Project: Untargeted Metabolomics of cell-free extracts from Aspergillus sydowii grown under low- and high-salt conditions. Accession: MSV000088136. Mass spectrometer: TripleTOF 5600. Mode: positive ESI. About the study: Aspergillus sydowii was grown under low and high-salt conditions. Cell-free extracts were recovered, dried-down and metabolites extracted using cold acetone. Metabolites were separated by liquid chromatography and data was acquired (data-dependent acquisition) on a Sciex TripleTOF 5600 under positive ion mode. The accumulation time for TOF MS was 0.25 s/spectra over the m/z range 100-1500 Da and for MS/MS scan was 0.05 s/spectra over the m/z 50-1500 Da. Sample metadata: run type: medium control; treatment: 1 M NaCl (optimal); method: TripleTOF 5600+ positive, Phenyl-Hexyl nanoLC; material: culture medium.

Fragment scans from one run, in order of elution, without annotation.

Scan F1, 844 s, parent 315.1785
84.081 | 57; 120.055 | 58; 123.117 | 329; 143.098 | 87; 145.053 | 75; 171.059 | 58; 184.138 | 104; 193.140 | 59; 202.113 | 999; 216.119 | 79; 223.064 | 230; 227.155 | 52; 228.120 | 63; 228.129 | 87; 243.144 | 72; 245.146 | 73; 279.154 | 66; 284.179 | 92; 285.178 | 59; 297.116 | 137; 297.182 | 60; 302.197 | 52

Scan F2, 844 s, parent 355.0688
73.048 | 44; 123.114 | 35; 143.093 | 24; 145.047 | 13; 193.142 | 21; 202.104 | 115; 216.121 | 24; 227.157 | 43; 235.052 | 12; 243.158 | 34; 245.147 | 25; 266.997 | 323; 268.980 | 13; 281.045 | 18; 284.176 | 18; 284.201 | 18; 284.686 | 41; 324.216 | 49; 326.200 | 15; 337.153 | 20; 339.042 | 25; 355.069 | 999

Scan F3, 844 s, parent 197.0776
105.034 | 192; 119.051 | 205; 123.002 | 793; 137.057 | 73; 137.081 | 439; 139.009 | 74; 151.035 | 999; 151.112 | 231; 169.152 | 325

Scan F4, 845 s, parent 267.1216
123.006 | 21; 129.074 | 17; 142.122 | 50; 143.094 | 28; 151.033 | 19; 167.105 | 20; 183.106 | 21; 191.106 | 21; 193.080 | 27; 197.068 | 38; 202.105 | 93; 209.119 | 47; 221.083 | 66; 221.148 | 29; 221.165 | 23; 225.115 | 81; 231.133 | 41; 249.107 | 67; 249.134 | 170; 249.153 | 97; 250.967 | 43; 267.119 | 999

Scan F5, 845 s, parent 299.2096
69.035 | 107; 83.049 | 49; 87.047 | 39; 107.085 | 62; 111.045 | 90; 123.116 | 70; 129.054 | 287; 135.080 | 626; 147.065 | 205; 165.076 | 284; 171.125 | 116; 184.137 | 59; 187.004 | 86; 202.110 | 127; 203.111 | 39; 227.132 | 36; 243.147 | 54; 257.249 | 46; 281.049 | 100; 283.050 | 999; 284.192 | 36; 299.209 | 105

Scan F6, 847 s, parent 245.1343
86.096 | 52; 121.098 | 57; 129.011 | 47; 135.117 | 45; 139.112 | 55; 143.117 | 151; 157.033 | 251; 157.999 | 103; 158.972 | 126; 163.112 | 164; 171.080 | 50; 171.110 | 74; 175.045 | 68; 185.052 | 56; 186.993 | 70; 197.128 | 58; 199.112 | 178; 204.006 | 117; 209.118 | 178; 217.134 | 61; 227.070 | 70; 227.128 | 999

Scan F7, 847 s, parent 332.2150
123.115 | 36; 123.129 | 72; 143.093 | 26; 145.044 | 182; 145.068 | 26; 156.101 | 27; 184.135 | 73; 192.086 | 329; 202.107 | 276; 203.122 | 15; 285.179 | 73; 291.023 | 55; 332.213 | 999

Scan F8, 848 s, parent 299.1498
69.034 | 84; 69.040 | 19; 81.068 | 20; 83.053 | 10; 85.035 | 31; 103.035 | 57; 107.088 | 64; 111.039 | 184; 123.115 | 238; 129.055 | 249; 130.940 | 65; 135.081 | 481; 147.060 | 116; 147.071 | 96; 165.074 | 181; 187.003 | 15; 202.107 | 80; 281.037 | 218; 281.062 | 38; 283.047 | 999

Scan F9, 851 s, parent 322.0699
81.070 | 153; 123.116 | 439; 143.096 | 407; 145.049 | 197; 158.975 | 272; 175.976 | 169; 184.131 | 129; 188.013 | 354; 188.984 | 773; 202.108 | 999; 203.116 | 102; 216.121 | 125; 227.135 | 123; 234.019 | 740; 241.171 | 112; 243.145 | 163; 245.155 | 271; 246.144 | 113; 250.162 | 176; 284.185 | 237; 302.195 | 188; 304.189 | 239

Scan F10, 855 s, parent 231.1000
84.960 | 462; 128.955 | 488; 129.031 | 651; 129.056 | 667; 139.984 | 339; 140.990 | 476; 143.107 | 514; 143.142 | 428; 143.958 | 808; 161.958 | 365; 171.098 | 674; 171.119 | 637; 173.013 | 999; 184.991 | 701; 185.090 | 741; 189.129 | 768; 189.989 | 612; 195.134 | 500; 213.025 | 376; 213.078 | 376; 213.110 | 565; 214.085 | 419

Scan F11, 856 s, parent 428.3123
86.096 | 23; 89.061 | 68; 120.080 | 75; 132.102 | 96; 133.085 | 86; 143.093 | 79; 155.099 | 26; 156.139 | 53; 166.088 | 83; 175.086 | 55; 177.114 | 60; 184.133 | 51; 202.105 | 57; 202.144 | 194; 217.095 | 54; 227.178 | 48; 235.107 | 999; 243.144 | 80; 263.102 | 120; 313.150 | 41; 328.694 | 95; 402.215 | 25

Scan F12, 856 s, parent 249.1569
75.027 | 64; 91.053 | 50; 115.052 | 56; 117.072 | 28; 129.000 | 40; 129.073 | 60; 137.061 | 41; 142.085 | 10; 157.030 | 44; 157.105 | 176; 160.124 | 11; 161.095 | 67; 184.982 | 24; 203.096 | 12; 207.081 | 999; 207.138 | 50; 231.115 | 206; 231.139 | 53

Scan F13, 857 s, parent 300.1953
123.117 | 306; 123.129 | 153; 142.120 | 573; 142.131 | 296; 143.094 | 246; 145.055 | 580; 184.133 | 187; 202.106 | 431; 203.113 | 353; 216.121 | 689; 227.172 | 208; 228.820 | 685; 250.152 | 738; 250.163 | 218; 254.021 | 220; 258.243 | 177; 261.151 | 401; 265.157 | 292; 266.837 | 270; 291.195 | 376; 298.207 | 190; 300.199 | 999

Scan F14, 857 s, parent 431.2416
143.094 | 42; 166.166 | 46; 202.105 | 139; 204.118 | 63; 216.123 | 139; 217.126 | 68; 227.173 | 275; 243.150 | 34; 251.150 | 42; 297.152 | 104; 299.200 | 91; 299.210 | 38; 303.193 | 31; 311.126 | 70; 317.878 | 31; 326.962 | 40; 327.096 | 52; 360.173 | 34; 413.078 | 54; 413.113 | 36; 413.148 | 67; 431.247 | 999

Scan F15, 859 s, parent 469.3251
123.117 | 6; 154.159 | 6; 168.135 | 26; 182.156 | 11; 184.169 | 49; 189.090 | 11; 197.127 | 10; 199.177 | 15; 202.107 | 25; 207.100 | 47; 225.110 | 12; 227.175 | 318; 302.195 | 25; 311.190 | 7; 329.203 | 16; 369.239 | 147; 423.213 | 7; 451.184 | 9; 451.203 | 16; 451.323 | 6; 452.297 | 6; 469.328 | 999

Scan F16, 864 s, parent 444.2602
123.116 | 30; 129.051 | 7; 133.054 | 7; 159.069 | 22; 168.174 | 7; 173.082 | 15; 176.097 | 8; 190.107 | 10; 202.107 | 14; 216.123 | 222; 230.138 | 262; 242.134 | 10; 255.149 | 6; 256.154 | 10; 284.203 | 9; 298.202 | 10; 324.218 | 5; 426.230 | 19; 427.157 | 11; 444.257 | 999

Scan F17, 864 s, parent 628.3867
89.062 | 635; 133.086 | 999; 134.089 | 143; 155.074 | 127; 175.092 | 135; 177.110 | 311; 177.118 | 136; 195.121 | 123; 221.137 | 120; 239.149 | 283; 241.098 | 137; 243.120 | 351; 283.178 | 204; 287.148 | 286; 327.194 | 274; 327.213 | 159; 331.176 | 192; 371.233 | 261; 375.207 | 191; 415.246 | 237; 460.310 | 136; 463.246 | 189

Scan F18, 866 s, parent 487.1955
149.092 | 102; 182.105 | 271; 212.115 | 88; 213.056 | 284; 214.127 | 88; 223.080 | 90; 227.177 | 91; 229.143 | 244; 240.109 | 416; 257.134 | 580; 261.158 | 341; 311.127 | 290; 324.135 | 211; 387.198 | 106; 395.131 | 100; 399.201 | 80; 412.162 | 912; 427.158 | 111; 427.187 | 152; 444.197 | 233; 470.178 | 291; 487.196 | 999

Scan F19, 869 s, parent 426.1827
121.102 | 32; 123.116 | 59; 149.094 | 63; 155.082 | 50; 165.087 | 30; 179.096 | 43; 184.128 | 31; 196.119 | 999; 202.109 | 108; 213.050 | 62; 213.063 | 101; 216.124 | 53; 245.147 | 39; 276.065 | 97; 276.079 | 101; 285.183 | 34; 314.193 | 31; 324.226 | 52; 327.100 | 170; 408.174 | 26; 408.297 | 29; 426.181 | 305

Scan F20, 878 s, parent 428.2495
87.045 | 439; 120.083 | 93; 131.071 | 34; 145.046 | 58; 166.087 | 48; 172.202 | 48; 202.108 | 141; 216.125 | 109; 218.075 | 55; 219.132 | 33; 235.107 | 532; 250.147 | 70; 256.059 | 47; 263.103 | 84; 270.181 | 121; 274.121 | 49; 302.187 | 39; 328.223 | 54; 410.231 | 135; 411.214 | 120; 416.225 | 75; 428.244 | 999

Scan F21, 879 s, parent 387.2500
123.112 | 29; 143.097 | 25; 145.046 | 63; 154.083 | 26; 172.096 | 519; 172.136 | 64; 173.133 | 30; 202.107 | 170; 245.150 | 63; 257.251 | 70; 283.043 | 60; 285.186 | 42; 285.210 | 99; 297.216 | 36; 299.290 | 41; 302.191 | 78; 351.226 | 350; 369.213 | 34; 369.237 | 56; 369.253 | 26; 369.292 | 40; 387.248 | 999

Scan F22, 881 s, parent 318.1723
81.070 | 391; 85.068 | 207; 123.118 | 538; 130.064 | 243; 131.070 | 190; 136.057 | 166; 143.095 | 354; 151.056 | 185; 162.082 | 241; 184.135 | 257; 188.982 | 195; 193.143 | 296; 202.108 | 992; 227.032 | 303; 265.172 | 173; 272.060 | 332; 272.073 | 527; 272.125 | 234; 284.191 | 498; 290.202 | 282; 300.170 | 999; 301.179 | 472

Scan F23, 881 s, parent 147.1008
59.051 | 15; 61.031 | 343; 89.062 | 999

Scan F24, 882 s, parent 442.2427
123.116 | 41; 159.060 | 34; 171.064 | 25; 176.095 | 24; 188.092 | 17; 202.114 | 6; 216.123 | 394; 228.124 | 332; 242.141 | 39; 254.144 | 33; 298.197 | 15; 300.186 | 10; 310.204 | 18; 406.253 | 6; 442.244 | 999

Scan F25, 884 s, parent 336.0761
123.079 | 16; 123.117 | 24; 143.093 | 39; 184.132 | 38; 185.093 | 13; 202.108 | 171; 203.116 | 20; 208.065 | 34; 243.158 | 58; 245.144 | 45; 267.001 | 914; 268.980 | 78; 283.029 | 999; 284.187 | 16; 285.001 | 101; 293.188 | 16; 300.166 | 24; 301.041 | 161; 302.189 | 91; 308.181 | 33; 318.166 | 25; 318.205 | 75

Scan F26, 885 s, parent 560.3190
120.084 | 18; 130.066 | 358; 132.076 | 37; 226.125 | 16; 233.159 | 16; 241.034 | 28; 241.092 | 11; 259.044 | 60; 261.165 | 147; 299.112 | 31; 300.070 | 49; 300.169 | 999; 317.074 | 63; 431.176 | 15; 444.155 | 22; 446.191 | 23; 460.267 | 15; 514.214 | 32; 519.184 | 101; 519.207 | 105; 519.223 | 49; 560.318 | 76

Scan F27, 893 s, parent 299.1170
81.071 | 25; 123.117 | 53; 143.093 | 28; 145.053 | 28; 184.131 | 27; 186.151 | 93; 187.000 | 95; 202.108 | 145; 211.080 | 40; 213.068 | 41; 243.059 | 27; 245.144 | 28; 257.248 | 83; 263.129 | 71; 267.017 | 48; 281.047 | 90; 281.116 | 38; 281.137 | 71; 281.155 | 60; 282.152 | 24; 283.049 | 999; 284.189 | 24

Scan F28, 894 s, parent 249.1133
75.028 | 94; 91.056 | 43; 117.072 | 34; 129.072 | 76; 149.059 | 72; 155.085 | 20; 157.034 | 14; 157.101 | 202; 161.096 | 38; 171.084 | 24; 179.049 | 15; 181.068 | 41; 185.095 | 15; 187.080 | 13; 203.086 | 20; 203.105 | 97; 207.057 | 18; 207.083 | 999; 213.095 | 17; 213.115 | 18; 231.119 | 328; 231.203 | 13

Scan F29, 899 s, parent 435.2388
123.117 | 75; 125.094 | 40; 143.095 | 332; 156.102 | 58; 159.067 | 60; 184.134 | 87; 202.107 | 237; 216.122 | 238; 243.151 | 30; 245.151 | 91; 250.155 | 999; 261.164 | 31; 263.165 | 89; 284.184 | 43; 291.189 | 31; 324.224 | 54; 326.205 | 37; 328.693 | 455; 341.244 | 60; 373.194 | 303; 412.253 | 38; 416.229 | 171

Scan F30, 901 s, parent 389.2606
143.093 | 50; 149.043 | 49; 162.075 | 42; 174.110 | 332; 184.132 | 50; 202.109 | 192; 207.029 | 42; 223.069 | 135; 245.147 | 40; 281.048 | 104; 284.189 | 47; 285.178 | 37; 287.237 | 115; 297.074 | 38; 318.228 | 53; 353.241 | 107; 356.050 | 66; 356.078 | 130; 371.182 | 57; 371.245 | 96; 372.101 | 92; 389.255 | 999

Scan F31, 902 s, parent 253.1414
107.081 | 116; 135.079 | 257; 159.114 | 138; 179.105 | 92; 181.098 | 116; 189.163 | 198; 193.909 | 96; 195.107 | 157; 197.115 | 706; 205.157 | 144; 207.136 | 163; 207.158 | 122; 217.125 | 110; 221.152 | 205; 235.060 | 234; 235.102 | 141; 235.135 | 379; 235.153 | 174; 235.165 | 106; 235.182 | 93; 235.207 | 123; 253.144 | 999

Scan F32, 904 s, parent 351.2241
81.070 | 212; 84.086 | 93; 123.116 | 224; 133.061 | 175; 136.077 | 770; 145.046 | 122; 147.114 | 184; 184.135 | 274; 188.162 | 832; 188.172 | 322; 202.105 | 999; 216.123 | 223; 243.142 | 394; 243.149 | 158; 249.172 | 160; 277.178 | 84; 284.182 | 660; 285.187 | 171; 293.160 | 87; 315.193 | 180; 324.210 | 91; 333.191 | 277

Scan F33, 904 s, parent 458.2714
81.069 | 7; 115.040 | 10; 123.117 | 24; 136.069 | 7; 176.094 | 8; 202.107 | 62; 216.120 | 130; 218.140 | 9; 242.143 | 31; 244.152 | 95; 244.174 | 7; 258.169 | 160; 284.166 | 5; 285.164 | 8; 298.208 | 19; 324.225 | 8; 351.198 | 20; 400.018 | 12; 440.267 | 16; 458.273 | 999

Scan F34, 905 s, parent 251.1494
75.027 | 98; 91.055 | 18; 117.073 | 36; 121.030 | 119; 129.072 | 35; 139.039 | 321; 149.023 | 94; 157.105 | 55; 159.094 | 18; 159.115 | 39; 163.108 | 17; 177.050 | 54; 177.091 | 24; 181.067 | 39; 187.146 | 26; 195.096 | 60; 197.132 | 35; 209.082 | 136; 213.114 | 17; 215.122 | 65; 231.106 | 29; 233.135 | 999

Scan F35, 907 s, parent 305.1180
123.115 | 110; 141.033 | 119; 143.093 | 78; 151.038 | 105; 155.047 | 281; 156.057 | 100; 170.074 | 53; 184.133 | 59; 189.127 | 105; 199.073 | 122; 202.106 | 143; 217.161 | 64; 243.149 | 51; 245.141 | 51; 246.157 | 51; 287.092 | 46; 287.122 | 46; 287.148 | 111; 287.182 | 155; 287.218 | 92; 288.107 | 201; 305.121 | 999

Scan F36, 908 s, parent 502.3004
123.116 | 34; 136.053 | 9; 145.046 | 7; 175.095 | 10; 189.070 | 16; 201.108 | 11; 206.112 | 8; 218.140 | 12; 246.133 | 287; 258.170 | 277; 272.144 | 13; 272.157 | 6; 284.196 | 17; 285.161 | 7; 328.200 | 17; 502.298 | 999

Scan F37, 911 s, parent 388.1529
81.069 | 13; 121.103 | 25; 123.116 | 27; 130.098 | 31; 149.093 | 62; 158.092 | 44; 165.087 | 18; 173.129 | 44; 188.161 | 18; 201.125 | 16; 202.105 | 67; 213.058 | 113; 213.078 | 15; 227.140 | 17; 243.147 | 26; 267.001 | 92; 342.148 | 17; 355.066 | 298; 370.237 | 39; 371.091 | 29; 371.111 | 72; 388.152 | 999

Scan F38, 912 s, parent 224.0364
122.030 | 38; 136.023 | 78; 137.968 | 172; 138.969 | 260; 141.934 | 110; 152.020 | 70; 158.973 | 88; 164.012 | 250; 164.023 | 44; 167.969 | 45; 181.028 | 118; 182.961 | 562; 183.044 | 84; 183.051 | 79; 188.011 | 36; 201.053 | 62; 206.026 | 999; 206.117 | 37; 207.045 | 62; 207.103 | 37; 208.032 | 482; 210.022 | 126

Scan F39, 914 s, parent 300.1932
81.070 | 120; 123.117 | 594; 124.109 | 280; 159.067 | 127; 163.107 | 199; 186.997 | 110; 193.136 | 297; 202.103 | 872; 207.085 | 175; 212.865 | 117; 216.120 | 595; 228.129 | 138; 228.818 | 246; 249.124 | 176; 256.178 | 193; 258.257 | 129; 266.827 | 230; 283.152 | 101; 284.049 | 999; 284.071 | 157; 285.191 | 136; 297.179 | 104

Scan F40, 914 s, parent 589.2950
123.115 | 18; 176.093 | 7; 201.118 | 10; 202.109 | 42; 216.122 | 163; 242.150 | 8; 245.134 | 6; 259.140 | 6; 287.134 | 9; 298.188 | 9; 328.169 | 62; 335.145 | 28; 373.986 | 8; 375.173 | 526; 401.184 | 8; 416.233 | 12; 457.254 | 10; 485.294 | 6; 542.306 | 20; 587.379 | 7; 589.295 | 999

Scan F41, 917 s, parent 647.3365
123.116 | 18; 159.065 | 17; 176.091 | 13; 202.101 | 15; 202.117 | 10; 216.123 | 315; 242.136 | 13; 298.202 | 29; 386.211 | 46; 393.185 | 16; 412.229 | 8; 416.226 | 28; 433.214 | 270; 459.237 | 18; 600.329 | 26; 600.373 | 8; 647.338 | 999

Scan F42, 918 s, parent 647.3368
123.118 | 20; 176.088 | 10; 202.107 | 51; 216.123 | 140; 255.152 | 15; 298.206 | 10; 386.222 | 63; 393.176 | 17; 393.214 | 7; 416.224 | 18; 433.217 | 547; 459.235 | 16; 600.351 | 23; 647.334 | 999

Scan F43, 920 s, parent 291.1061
81.080 | 36; 99.045 | 46; 115.043 | 17; 123.085 | 42; 123.114 | 22; 157.036 | 27; 157.115 | 18; 159.065 | 999; 184.128 | 39; 202.108 | 49; 203.031 | 21; 245.083 | 17; 255.100 | 17; 255.201 | 17; 255.220 | 23; 258.863 | 35; 273.099 | 30; 273.144 | 54; 273.177 | 36; 273.192 | 60; 273.213 | 18; 273.251 | 24

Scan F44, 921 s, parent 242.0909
130.067 | 17; 144.075 | 16; 154.065 | 26; 161.133 | 104; 165.904 | 16; 171.092 | 49; 171.114 | 27; 179.141 | 125; 182.054 | 16; 182.063 | 38; 189.128 | 39; 197.071 | 36; 197.150 | 19; 199.085 | 84; 207.135 | 89; 213.886 | 21; 214.094 | 24; 224.127 | 23; 224.166 | 54; 225.061 | 54; 225.148 | 999; 242.092 | 529

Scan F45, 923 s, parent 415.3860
113.133 | 109; 133.089 | 59; 169.192 | 67; 171.075 | 268; 186.226 | 644; 193.077 | 71; 197.076 | 216; 202.108 | 999; 209.054 | 148; 211.107 | 149; 227.033 | 155; 268.087 | 336; 292.163 | 263; 354.196 | 290; 367.245 | 590; 397.170 | 716

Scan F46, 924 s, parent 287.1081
69.077 | 10; 81.069 | 15; 111.120 | 95; 113.067 | 17; 123.117 | 23; 139.151 | 19; 185.122 | 39; 198.123 | 17; 199.166 | 75; 199.215 | 12; 202.107 | 53; 213.858 | 12; 225.132 | 31; 225.147 | 85; 241.136 | 19; 242.179 | 155; 245.156 | 19; 256.830 | 26; 269.136 | 47; 269.192 | 47; 270.167 | 27; 287.107 | 999

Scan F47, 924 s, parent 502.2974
201.115 | 44; 244.127 | 15; 303.113 | 17; 362.150 | 6; 362.176 | 109; 402.209 | 419; 402.246 | 23; 484.251 | 29; 502.298 | 999

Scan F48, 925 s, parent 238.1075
94.066 | 133; 133.028 | 22; 145.057 | 23; 146.006 | 31; 146.972 | 42; 153.073 | 24; 164.069 | 240; 179.119 | 17; 185.095 | 26; 192.007 | 96; 192.099 | 33; 192.179 | 18; 195.063 | 33; 197.073 | 13; 203.104 | 50; 210.083 | 32; 218.136 | 59; 218.146 | 23; 220.090 | 47; 220.138 | 31; 220.158 | 101; 238.105 | 999

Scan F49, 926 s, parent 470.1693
149.096 | 101; 165.091 | 44; 171.097 | 37; 183.086 | 32; 195.088 | 32; 212.115 | 87; 213.058 | 143; 215.125 | 683; 223.084 | 79; 240.109 | 985; 241.093 | 34; 259.157 | 157; 301.155 | 31; 303.177 | 137; 347.184 | 38; 347.207 | 124; 391.236 | 128; 434.227 | 21; 435.259 | 344; 435.293 | 42; 453.274 | 197; 470.167 | 999

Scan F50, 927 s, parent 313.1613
91.054 | 70; 123.117 | 69; 143.096 | 53; 145.047 | 58; 149.022 | 116; 165.089 | 54; 167.068 | 37; 197.126 | 42; 202.108 | 223; 239.120 | 76; 245.149 | 62; 255.118 | 39; 257.245 | 44; 267.116 | 36; 267.150 | 59; 277.207 | 78; 284.189 | 42; 285.188 | 42; 295.108 | 38; 295.200 | 89; 296.146 | 132; 313.161 | 999

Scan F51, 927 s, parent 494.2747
129.098 | 12; 245.143 | 26; 268.994 | 11; 293.125 | 98; 300.054 | 15; 315.890 | 12; 366.178 | 101; 366.203 | 11; 378.184 | 414; 405.240 | 18; 423.240 | 999; 494.275 | 220

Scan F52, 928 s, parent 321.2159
120.079 | 999; 123.122 | 266; 143.094 | 438; 174.141 | 228; 174.154 | 650; 184.129 | 203; 202.104 | 894; 202.123 | 274; 219.149 | 576; 222.147 | 699; 233.108 | 213; 257.149 | 213; 275.130 | 199; 284.181 | 219; 284.685 | 247; 285.159 | 438; 285.187 | 466; 302.195 | 208; 303.158 | 226; 303.187 | 243; 303.241 | 325; 304.162 | 592

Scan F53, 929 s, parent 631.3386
124.112 | 86; 158.117 | 138; 216.123 | 226; 228.124 | 97; 256.154 | 219; 256.186 | 86; 259.153 | 72; 312.217 | 108; 314.194 | 582; 371.230 | 768; 416.218 | 76; 416.240 | 78; 417.194 | 125; 442.240 | 999; 498.273 | 60; 498.310 | 472; 499.323 | 91; 542.333 | 73; 568.331 | 46; 595.282 | 59; 601.336 | 68; 613.245 | 56

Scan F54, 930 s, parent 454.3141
151.105 | 15; 186.221 | 5; 215.134 | 47; 216.130 | 64; 240.159 | 68; 314.196 | 68; 354.221 | 142; 354.239 | 42; 363.140 | 38; 436.214 | 17; 436.298 | 25; 454.314 | 999

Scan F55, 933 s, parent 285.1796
72.088 | 23; 125.105 | 37; 127.109 | 22; 155.114 | 66; 169.196 | 17; 174.149 | 150; 183.110 | 999; 186.225 | 27; 193.120 | 37; 209.090 | 19; 211.110 | 203; 221.153 | 20; 227.113 | 30; 244.010 | 52; 244.016 | 21; 249.158 | 21; 267.083 | 43; 267.098 | 33; 267.158 | 84; 267.172 | 33; 268.134 | 33; 268.994 | 33

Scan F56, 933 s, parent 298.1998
107.087 | 16; 109.101 | 45; 115.041 | 14; 123.120 | 23; 124.114 | 17; 125.095 | 20; 132.064 | 60; 138.047 | 15; 145.050 | 16; 149.129 | 38; 162.074 | 13; 167.144 | 587; 169.806 | 14; 202.107 | 39; 203.105 | 19; 245.141 | 25; 249.993 | 25; 266.020 | 51; 280.161 | 35; 280.201 | 44; 282.053 | 774; 298.203 | 999

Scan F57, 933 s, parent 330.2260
74.061 | 43; 81.072 | 43; 123.117 | 34; 143.095 | 48; 156.140 | 79; 158.973 | 32; 182.115 | 38; 183.907 | 36; 184.134 | 20; 190.129 | 22; 198.144 | 40; 202.109 | 141; 216.124 | 20; 284.001 | 45; 284.685 | 27; 285.187 | 34; 295.210 | 44; 312.146 | 38; 312.177 | 24; 312.221 | 45; 312.255 | 168; 330.227 | 999

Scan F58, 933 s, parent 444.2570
57.071 | 9; 69.070 | 13; 120.059 | 50; 123.117 | 11; 125.136 | 10; 136.062 | 23; 143.103 | 11; 145.051 | 17; 159.063 | 14; 188.092 | 54; 202.108 | 110; 214.134 | 18; 265.144 | 11; 302.156 | 16; 312.202 | 16; 312.228 | 14; 320.135 | 248; 356.073 | 9; 362.158 | 9; 426.221 | 19; 426.243 | 14; 444.260 | 999

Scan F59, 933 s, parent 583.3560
123.116 | 18; 159.065 | 8; 168.141 | 14; 176.095 | 9; 202.106 | 15; 216.122 | 165; 242.144 | 9; 286.160 | 23; 286.175 | 11; 298.203 | 11; 329.195 | 6; 369.197 | 6; 369.238 | 266; 395.250 | 15; 408.275 | 12; 451.316 | 11; 583.361 | 999

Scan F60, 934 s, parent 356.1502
73.048 | 143; 111.041 | 160; 145.048 | 134; 171.128 | 167; 202.108 | 618; 236.104 | 404; 236.130 | 141; 238.173 | 222; 245.142 | 150; 246.109 | 332; 250.157 | 189; 254.117 | 191; 267.004 | 828; 267.998 | 999; 278.115 | 220; 284.691 | 162; 320.256 | 300; 338.132 | 829; 338.153 | 169; 338.216 | 444; 338.260 | 183; 356.146 | 527

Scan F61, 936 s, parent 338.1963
120.071 | 30; 123.116 | 75; 124.115 | 29; 143.092 | 49; 145.054 | 27; 184.131 | 50; 202.107 | 157; 216.121 | 61; 219.174 | 127; 243.150 | 36; 245.158 | 33; 249.148 | 25; 280.034 | 30; 281.050 | 106; 284.176 | 37; 285.181 | 63; 302.214 | 44; 320.180 | 95; 320.260 | 75; 321.315 | 25; 324.207 | 40; 338.197 | 999

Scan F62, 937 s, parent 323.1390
131.051 | 698; 141.035 | 110; 143.095 | 166; 146.063 | 22; 146.995 | 45; 157.076 | 116; 158.061 | 674; 160.071 | 105; 175.089 | 464; 184.132 | 151; 202.096 | 79; 202.112 | 105; 253.106 | 59; 285.182 | 94; 287.169 | 125; 305.125 | 999; 305.149 | 275; 305.215 | 356; 323.143 | 100

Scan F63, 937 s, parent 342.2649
81.069 | 6; 109.103 | 13; 123.114 | 28; 143.093 | 7; 145.045 | 7; 151.141 | 38; 151.155 | 15; 168.172 | 62; 168.179 | 40; 202.110 | 153; 210.109 | 36; 245.131 | 29; 284.201 | 42; 301.140 | 43; 324.026 | 89; 324.098 | 22; 324.211 | 11; 342.265 | 999
